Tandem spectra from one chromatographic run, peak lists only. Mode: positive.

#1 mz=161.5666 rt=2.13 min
strong (>30%): 126.042 139.050 148.057
medium (5-30%): 91.022 100.990 101.986 104.032 117.982 124.991 132.977 135.046 142.997 145.014 146.022 147.056 149.058 153.956
weak (<5%): 118.997 147.922 155.022

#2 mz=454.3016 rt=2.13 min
strong (>30%): 172.131
medium (5-30%): 154.121 173.140 452.215
weak (<5%): 95.046 123.091 152.072 159.024 161.068 169.045 172.100 173.091 174.146 175.006 177.074 204.108 207.031 222.092 232.072 239.154 241.106 241.127 262.057 289.042 293.148 309.137 311.055 316.044 354.025 366.117 380.102 416.975 423.807 425.245 436.137 437.141

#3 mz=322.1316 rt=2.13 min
strong (>30%): 320.139
medium (5-30%): 262.135
weak (<5%): 161.068 207.050 234.115 263.122 275.125 286.126 319.140

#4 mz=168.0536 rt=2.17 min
strong (>30%): 168.054
medium (5-30%): 126.044 135.049 139.051
weak (<5%): 84.961 102.971 113.036 121.063 124.073 132.981 133.026 140.876 141.048 143.992 148.058 150.058 151.025 151.101 155.041 159.008 159.031 163.031

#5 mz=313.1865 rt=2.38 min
strong (>30%): 311.160 313.184
medium (5-30%): 84.082 176.055 180.135 211.136 293.151 311.197
weak (<5%): 101.057 105.031 126.090 133.084 138.119 150.102 154.121 159.041 160.061 173.084 178.099 185.031 185.137 194.081 195.118 198.111 210.082 211.111 235.131 236.131 237.075 253.033 253.117 255.096 295.173 297.080 298.162 308.208

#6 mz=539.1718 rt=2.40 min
strong (>30%): 539.176
medium (5-30%): 202.159 239.082 254.924 419.223
weak (<5%): 122.094 149.069 191.032 215.071 224.093 252.096 263.177 282.158 285.128 285.277 300.078 350.111 351.115 376.193 379.300 381.020 388.161 420.224 426.188 427.166 439.239 466.087 478.660 498.484 516.096 522.232 536.213 537.166 537.200 537.251 537.303

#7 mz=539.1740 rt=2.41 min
strong (>30%): 539.174
medium (5-30%): 106.082 146.078 269.177 309.131 419.224 420.219
weak (<5%): 154.046 175.127 177.056 180.102 194.134 213.129 217.160 228.096 229.078 265.017 325.149 327.144 331.169 341.135 341.265 373.197 377.123 406.233 412.111 437.240 438.242 439.242 449.040 500.681 501.177 505.120 521.171 531.729 536.141

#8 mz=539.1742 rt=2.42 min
strong (>30%): 539.173
medium (5-30%): 250.103 419.222
weak (<5%): 123.116 186.116 193.028 203.179 208.072 210.126 215.136 216.119 227.104 250.156 251.074 251.120 257.152 283.102 309.088 309.161 314.098 316.130 323.117 326.224 327.137 338.777 373.202 390.217 420.230 438.234 439.252 444.299 485.108 493.135 519.204 519.243 521.221

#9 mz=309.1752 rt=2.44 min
strong (>30%): 309.178
medium (5-30%): 209.128
weak (<5%): 101.058 102.064 115.078 120.078 128.049 135.094 136.093 147.090 148.094 149.104 164.126 188.094 191.121 192.116 193.125 202.153 203.931 210.133 214.095 217.094 231.094 263.116 263.136 267.133 268.992 280.144 290.132 293.137 293.168 294.154 304.835 307.117 307.158 307.186

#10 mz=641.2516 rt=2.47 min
strong (>30%): 371.227
medium (5-30%): 89.059 133.085 156.010 177.111 271.031 372.231
weak (<5%): 134.089 221.137 327.200 373.234

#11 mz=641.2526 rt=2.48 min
strong (>30%): 371.227
medium (5-30%): 89.059 133.085 156.010 177.111 271.030 372.230
weak (<5%): 283.174 327.200 373.231

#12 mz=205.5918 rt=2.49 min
strong (>30%): 161.062 183.077
medium (5-30%): 85.084 91.053 92.056 100.991 116.070 126.045 139.051 145.016 148.056 152.058 163.029 181.038 181.119 189.044
weak (<5%): 84.079 111.103 119.002 157.015 165.887 174.000 183.018 196.084

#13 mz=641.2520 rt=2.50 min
strong (>30%): 371.226
medium (5-30%): 89.059 133.085 156.010 177.111 271.030 372.230
weak (<5%): 221.136 373.233

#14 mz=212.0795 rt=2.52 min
strong (>30%): 161.064 212.080
medium (5-30%): 126.044 139.051 174.070 183.077 190.064
weak (<5%): 79.055 95.086 98.030 123.088 125.984 130.047 133.098 134.040 138.053 139.131 140.053 145.015 146.040 147.036 150.092 152.060 159.025 163.031 167.104 170.099 170.961 177.041 177.075 181.062 182.040 185.102 193.115 195.051 205.021

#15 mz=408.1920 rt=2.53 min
strong (>30%): 349.183 408.192
medium (5-30%): 350.187 406.235

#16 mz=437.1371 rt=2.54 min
strong (>30%): 437.139
medium (5-30%): 163.022 189.045 221.068 379.134 417.102 435.220
weak (<5%): 115.004 131.120 150.097 164.154 166.089 173.077 177.041 189.132 191.124 206.119 213.047 217.158 250.033 251.076 259.052 260.094 262.941 277.098 292.131 312.120 321.124 369.061 384.696 385.095 392.234 394.147 416.228 421.090 429.679

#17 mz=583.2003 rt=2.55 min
strong (>30%): 583.198
medium (5-30%): 99.986 116.996 199.080 214.038 220.094 227.012 229.159 243.074 267.120 273.110 281.104 317.126 350.103 373.146 393.979 481.229 483.270 484.267 509.174 538.295 580.232 580.306 581.282 581.367
weak (<5%): 121.100 153.020 156.093 182.977 211.046 283.116 324.052 346.178 396.189 505.153 534.299

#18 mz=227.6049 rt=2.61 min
strong (>30%): 161.064 183.077 205.092 207.052
medium (5-30%): 126.041 139.051 145.016 163.026 174.073 181.038 189.040 206.092 225.065
weak (<5%): 142.999

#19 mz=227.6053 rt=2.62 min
strong (>30%): 161.065 183.078 205.090
medium (5-30%): 139.049 145.015 148.055 163.026 174.075 181.037 181.950 189.043 204.851 206.091 207.051 225.063
weak (<5%): 89.057

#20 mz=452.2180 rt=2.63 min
strong (>30%): 393.209 452.218
medium (5-30%): 394.212

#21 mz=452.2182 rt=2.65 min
strong (>30%): 393.209 452.218
medium (5-30%): 394.212

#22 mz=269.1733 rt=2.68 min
strong (>30%): 79.053 84.081 93.002 93.066 105.074 115.041 123.113 133.107 136.083 137.091 147.114 154.122 158.179 163.149 164.064 166.122 170.085 172.132 175.109 179.059 179.106 187.146 189.134 193.134 197.115 199.122 218.095 233.157 236.042 241.115 246.127 249.102 251.159 252.171 253.138 260.099

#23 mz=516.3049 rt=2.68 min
strong (>30%): 499.273 500.279 516.299
medium (5-30%): 87.045 89.058 132.100 140.068 155.068 175.099 177.108 180.135 187.020 188.065 204.073 217.124 218.098 238.035 239.151 249.108 253.051 260.050 277.080 282.145 285.110 286.212 299.991 360.894 373.126 459.170 462.144 478.147 483.177 495.741 499.174 513.292 514.262

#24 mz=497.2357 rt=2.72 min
strong (>30%): 495.241
medium (5-30%): 437.236 497.239

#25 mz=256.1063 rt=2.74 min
strong (>30%): 256.106
medium (5-30%): 139.048 147.038 155.047 183.076 196.082 205.091 225.086 227.103
weak (<5%): 89.057 119.000 137.038 138.029 145.013 147.012 148.055 151.023 151.092 161.064 163.026 168.056 174.070 181.040 195.055 197.089 204.055 205.014 207.054 213.254 215.141 227.070 231.031 233.064 234.098 238.183 251.080

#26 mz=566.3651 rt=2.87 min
strong (>30%): 89.059 133.085 547.332 564.359
medium (5-30%): 177.111 293.142 548.335 566.365
weak (<5%): 87.043 131.069 134.089 221.137 265.163 549.338

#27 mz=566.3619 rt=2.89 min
strong (>30%): 133.085 547.332 564.359
medium (5-30%): 89.059 177.111 548.335 566.365
weak (<5%): 87.044 131.070 134.088 221.138 265.163 293.142 309.189 353.217 549.338

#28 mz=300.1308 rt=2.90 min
strong (>30%): 300.132
medium (5-30%): 146.039 147.036 168.055 181.060 182.057 190.068 193.138 207.054 218.099 247.105 249.115 251.069
weak (<5%): 145.056 152.066 159.048 161.063 163.026 168.198 172.060 183.076 195.053 196.088 205.085 221.073 227.103 227.140 233.070 235.164 236.084 236.126 249.034 251.092 256.103 265.131 282.132

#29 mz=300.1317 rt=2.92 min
strong (>30%): 300.134
medium (5-30%): 139.073 146.043 163.026 168.051 181.061 183.077 193.137 196.086 204.068 205.019 218.104 227.109 247.100 251.074 271.125 283.098
weak (<5%): 100.991 112.078 124.076 125.056 137.095 147.080 150.045 159.048 174.070 183.021 189.041 203.069 225.087 257.247 269.112 282.104 282.131 282.202 298.160

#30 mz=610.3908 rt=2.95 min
strong (>30%): 133.085 591.359 608.385
medium (5-30%): 89.059 177.111 592.361 610.392
weak (<5%): 87.044 134.089 221.136 315.156 593.365

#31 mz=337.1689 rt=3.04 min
strong (>30%): 337.169
medium (5-30%): 89.059 133.085 166.089 177.110 188.103 277.094 315.154 329.185
weak (<5%): 144.076 145.017 161.065 163.030 164.070 174.072 181.037 183.078 189.041 196.085 207.053 210.117 218.101 221.137 232.126 233.067 240.111 251.079 293.146 303.111 321.116 335.159

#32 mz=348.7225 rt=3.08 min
strong (>30%): 89.060 133.086 177.112
medium (5-30%): 80.054 102.067 107.068 124.081 144.077 146.092 155.098 166.090 178.113 188.103 199.125 221.137 340.208 347.168
weak (<5%): 87.044 90.063 111.073 131.069 134.089 142.092 164.101 168.108 175.095 210.117 217.098 243.151 265.160 283.172 318.199 340.711 341.209

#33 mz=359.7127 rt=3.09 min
strong (>30%): 89.060 133.084 144.076 166.089 177.110 188.102 351.200
medium (5-30%): 90.062 145.016 161.066 163.025 189.042 196.085 207.052 210.114 218.099 221.140 232.129 240.110 251.079 254.140 262.131 277.093 321.121 329.190 337.170 337.673 351.701
weak (<5%): 107.068 131.070 134.088 175.096 233.070 340.705 352.212

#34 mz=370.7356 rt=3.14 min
strong (>30%): 89.059 133.085 177.111
medium (5-30%): 80.055 102.068 124.081 134.088 144.076 146.093 155.098 166.090 188.100 199.123 221.137 243.150 362.224 369.179
weak (<5%): 87.043 90.064 111.073 115.073 142.089 151.093 164.103 168.106 175.095 178.114 195.122 210.116 232.129 239.152 265.160 283.173 309.191 340.211 362.720

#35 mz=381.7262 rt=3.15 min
strong (>30%): 89.059 133.085 144.076 166.090 177.112 188.102 210.116 373.213
medium (5-30%): 146.092 155.098 207.052 221.138 232.131 251.081 254.142 277.094 359.184 362.226 362.725 373.715
weak (<5%): 134.088 175.092 199.126 218.100 233.068 240.114 265.161 276.154 283.170 298.164 321.117 374.215

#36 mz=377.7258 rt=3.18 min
strong (>30%): 89.058 103.039 124.080 133.084 155.098 177.112 199.126 362.224
medium (5-30%): 102.066 104.081 131.068 151.070 151.098 166.085 173.080 175.098 185.164 188.113 191.081 206.125 207.060 213.157 221.137 222.145 235.124 243.147 246.145 266.068 278.716 296.141 301.920 340.207 360.093 362.723 369.209 376.179

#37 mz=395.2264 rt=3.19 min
strong (>30%): 89.059 133.085 144.076 166.090 177.111
medium (5-30%): 80.055 90.062 102.068 124.079 146.093 155.098 188.103 199.124 210.116 221.139 232.131 254.142 265.163 283.177 309.189 384.236 395.229
weak (<5%): 87.043 107.070 131.069 134.089 135.098 175.095 178.116 243.154 375.199 384.738 391.195 393.210

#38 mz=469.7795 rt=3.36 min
strong (>30%): 89.059 133.085 166.090 177.111 188.101 450.276 461.265 461.767
medium (5-30%): 90.064 134.087 144.076 155.097 175.098 210.118 217.100 221.136 232.130 243.151 251.079 254.141 276.155 349.181 397.241 417.236 417.747 439.757 450.775 451.270 458.788 462.266 467.293

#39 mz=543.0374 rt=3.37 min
strong (>30%): 355.970 357.967 543.036
medium (5-30%): 265.002 266.010 268.009 276.005 293.988 294.990 295.985 310.990 311.998 313.994 356.973 358.973
weak (<5%): 191.951 267.002 312.997 327.977

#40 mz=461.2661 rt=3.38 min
strong (>30%): 89.060 133.084 177.112
medium (5-30%): 90.063 102.067 103.040 107.068 124.080 134.089 144.076 144.107 166.089 175.097 188.100 199.123 208.129 210.115 221.138 222.148 232.128 239.150 243.151 265.164 353.226 396.211 414.292 441.276 450.272 458.287 459.220 459.285

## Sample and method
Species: Homo sapiens
Mass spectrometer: maXis
Study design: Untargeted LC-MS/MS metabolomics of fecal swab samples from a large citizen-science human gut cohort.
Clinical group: unhealthy (not otherwise specified)
Material: feces
Extract: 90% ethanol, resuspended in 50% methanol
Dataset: AmericanGut3K dataset
